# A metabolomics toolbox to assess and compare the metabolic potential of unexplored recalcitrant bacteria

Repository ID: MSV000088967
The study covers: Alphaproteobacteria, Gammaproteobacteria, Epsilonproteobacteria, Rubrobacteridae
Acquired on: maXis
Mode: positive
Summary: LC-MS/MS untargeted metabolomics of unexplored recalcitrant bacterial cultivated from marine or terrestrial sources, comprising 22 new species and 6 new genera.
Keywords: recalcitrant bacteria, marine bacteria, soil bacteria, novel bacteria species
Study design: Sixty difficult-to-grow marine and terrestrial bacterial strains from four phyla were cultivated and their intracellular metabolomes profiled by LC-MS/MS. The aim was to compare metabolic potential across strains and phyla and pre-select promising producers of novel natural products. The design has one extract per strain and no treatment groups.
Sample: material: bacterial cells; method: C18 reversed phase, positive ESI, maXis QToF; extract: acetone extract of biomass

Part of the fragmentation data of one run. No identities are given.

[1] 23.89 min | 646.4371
strong (>30%): 646.4350
weak (<5%): 309.2791 643.9402

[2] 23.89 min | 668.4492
strong (>30%): 668.4479
weak (<5%): 90.9767 226.9517 305.2487 309.2814 601.4807 602.4811 633.4274 665.9576 666.4639

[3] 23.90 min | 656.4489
strong (>30%): 656.4473
medium (5-30%): 624.4224 624.9240 654.4326 654.9330
weak (<5%): 308.2608 620.4119 620.9156 625.4247

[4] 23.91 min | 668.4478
strong (>30%): 668.4480
weak (<5%): 90.9770 226.9521 305.2490 309.2799 601.4804 665.9574

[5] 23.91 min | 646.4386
strong (>30%): 646.4343
weak (<5%): 309.2795

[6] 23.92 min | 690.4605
strong (>30%): 690.4615
weak (<5%): 90.9769 226.9517 307.2649 624.4228 655.4416 655.9444 656.4477 656.9517 657.4481

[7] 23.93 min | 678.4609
strong (>30%): 678.4607
medium (5-30%): 646.4331 646.9352 647.4365 676.4391 676.9395

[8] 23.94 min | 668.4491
strong (>30%): 668.4478
weak (<5%): 226.9518 305.2477 309.2795 601.4785 665.9561 666.4518

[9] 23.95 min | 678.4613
strong (>30%): 678.4601
medium (5-30%): 646.4349 646.9356 676.4402 676.9407
weak (<5%): 226.9524 647.4377 676.4756

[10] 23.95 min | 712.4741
strong (>30%): 712.4741
medium (5-30%): 678.4590 678.9631
weak (<5%): 90.9768 227.1999 307.2636 646.4332 646.9340 679.4630

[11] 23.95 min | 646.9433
strong (>30%): 646.9365
weak (<5%): 226.9523

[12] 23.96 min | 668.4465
strong (>30%): 668.4476
weak (<5%): 90.9769 226.9526 305.2477 309.2791 601.4789 665.9565 666.4591

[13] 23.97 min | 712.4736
strong (>30%): 712.4737
weak (<5%): 90.9764 226.9521 307.2639 646.4334 646.9335 677.4505 678.4604 678.9633 679.4658

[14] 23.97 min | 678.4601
strong (>30%): 678.4604
medium (5-30%): 646.4341 646.9355 676.4434 676.9412
weak (<5%): 135.0033 226.9511 647.4384

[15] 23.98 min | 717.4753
strong (>30%): 717.4772
medium (5-30%): 645.4030
weak (<5%): 226.9530 309.2807 637.4016 645.9042 646.9376

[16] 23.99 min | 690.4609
strong (>30%): 690.4611
weak (<5%): 90.9766 226.9521 305.2473 309.2801 655.4361 688.4781

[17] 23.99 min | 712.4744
strong (>30%): 712.4741
weak (<5%): 226.9527 227.2015 307.2650 646.4351 677.4521 677.9546 678.4615 678.9637 679.4631

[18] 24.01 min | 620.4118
strong (>30%): 620.4111
medium (5-30%): 618.4220
weak (<5%): 226.9520 617.9407

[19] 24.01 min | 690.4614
strong (>30%): 690.4612
weak (<5%): 90.9775 226.9525 305.2514 309.2791 310.2816 655.4407 687.9669

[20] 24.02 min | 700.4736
strong (>30%): 700.4747
medium (5-30%): 90.9768 158.9643 226.9524 294.9398 362.9277 430.9157 668.4489 668.9511 669.4510 698.4518 698.9540
weak (<5%): 632.3900 669.9553 698.5429

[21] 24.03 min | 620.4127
strong (>30%): 620.4120
medium (5-30%): 618.4238
weak (<5%): 226.9522 617.9448

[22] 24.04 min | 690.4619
strong (>30%): 690.4615
weak (<5%): 90.9772 226.9525 305.2501 309.2806 310.2840 687.9695 688.4728

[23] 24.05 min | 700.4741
strong (>30%): 700.4749
medium (5-30%): 90.9770 226.9522 362.9276 430.9153 668.4490 668.9493 698.4526 698.9551
weak (<5%): 158.9648 294.9400 309.2794 427.2551 669.4512

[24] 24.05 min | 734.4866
strong (>30%): 734.4881
medium (5-30%): 90.9768 226.9523 668.4473 700.4758 700.9770 701.4792
weak (<5%): 120.9872 256.9626 362.9261 668.9513

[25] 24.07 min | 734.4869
strong (>30%): 734.4882
medium (5-30%): 226.9516 700.4742 700.9773
weak (<5%): 90.9769 256.9614 307.2648 668.4461 701.4763

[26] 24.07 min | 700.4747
strong (>30%): 700.4739
medium (5-30%): 90.9771 226.9523 294.9413 362.9281 430.9149 668.4471 668.9498 698.4525 698.9539
weak (<5%): 158.9644 309.2791 669.4524

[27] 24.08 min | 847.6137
strong (>30%): 847.6115
weak (<5%): 90.9765 226.9518

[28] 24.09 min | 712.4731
strong (>30%): 712.4741
weak (<5%): 90.9768 226.9530 265.9616 305.2474 309.2801 677.9503

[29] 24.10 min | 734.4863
strong (>30%): 734.4874
weak (<5%): 90.9762 120.9877 158.9644 226.9527 307.2644 668.4495 699.4651 700.4725 700.9752 701.4786 732.4990

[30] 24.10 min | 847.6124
strong (>30%): 847.6118
medium (5-30%): 226.9521
weak (<5%): 90.9769 712.9772

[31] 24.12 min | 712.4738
strong (>30%): 712.4747
weak (<5%): 305.2486 309.2797 310.2817 677.4498 709.9852 710.4878

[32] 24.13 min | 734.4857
strong (>30%): 734.4862
medium (5-30%): 226.9517
weak (<5%): 90.9766 256.9629 307.2653 699.4662 699.9709 700.4680 700.9745

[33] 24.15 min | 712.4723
strong (>30%): 712.4737
weak (<5%): 90.9774 226.9516 305.2480 309.2788 677.4543 709.9807 710.4871

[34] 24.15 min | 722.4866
strong (>30%): 722.4875
medium (5-30%): 690.4614 690.9636 720.4636 720.9659
weak (<5%): 90.9761 226.9519 309.2789 691.4645 691.9699

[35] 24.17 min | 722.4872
strong (>30%): 722.4863
medium (5-30%): 690.4587 690.9626 720.4626 720.9637
weak (<5%): 90.9768 226.9525 691.4608

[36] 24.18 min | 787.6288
strong (>30%): 787.6272
medium (5-30%): 90.9773 226.9519 756.5027 757.0002

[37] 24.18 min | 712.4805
strong (>30%): 712.4745
weak (<5%): 309.2798 709.9847 710.4899

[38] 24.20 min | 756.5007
strong (>30%): 756.4996
medium (5-30%): 226.9530 307.2655 722.4888 722.9882 723.4922

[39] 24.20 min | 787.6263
strong (>30%): 787.6277
medium (5-30%): 90.9765 226.9518 756.5020 757.0032

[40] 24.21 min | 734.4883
strong (>30%): 734.4868
weak (<5%): 90.9765 226.9518 309.2793 699.4665

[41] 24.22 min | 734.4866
strong (>30%): 734.4884
weak (<5%): 90.9766 226.9515 305.2492 309.2794 699.4693 699.9647

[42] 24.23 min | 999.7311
strong (>30%): 999.7314
weak (<5%): 226.9522

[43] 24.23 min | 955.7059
strong (>30%): 955.7057
medium (5-30%): 226.9516
weak (<5%): 953.7635

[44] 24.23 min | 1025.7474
strong (>30%): 1025.7465
medium (5-30%): 226.9519
weak (<5%): 90.9764

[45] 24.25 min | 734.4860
strong (>30%): 734.4870
weak (<5%): 90.9770 120.9871 226.9504 256.9622 305.2473 309.2787

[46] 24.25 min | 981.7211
strong (>30%): 981.7219
weak (<5%): 226.9518

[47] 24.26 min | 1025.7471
strong (>30%): 1025.7472
weak (<5%): 90.9769 226.9520 1023.7092

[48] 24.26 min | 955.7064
strong (>30%): 955.7054
weak (<5%): 226.9521

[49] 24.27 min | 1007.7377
strong (>30%): 1007.7363
weak (<5%): 158.9643 226.9519 725.4824 1005.7162

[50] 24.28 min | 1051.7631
strong (>30%): 1051.7631
weak (<5%): 226.9516 769.5069 770.5114 771.5204 1049.7482

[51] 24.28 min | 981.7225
strong (>30%): 981.7209
weak (<5%): 90.9762 226.9519 979.6838
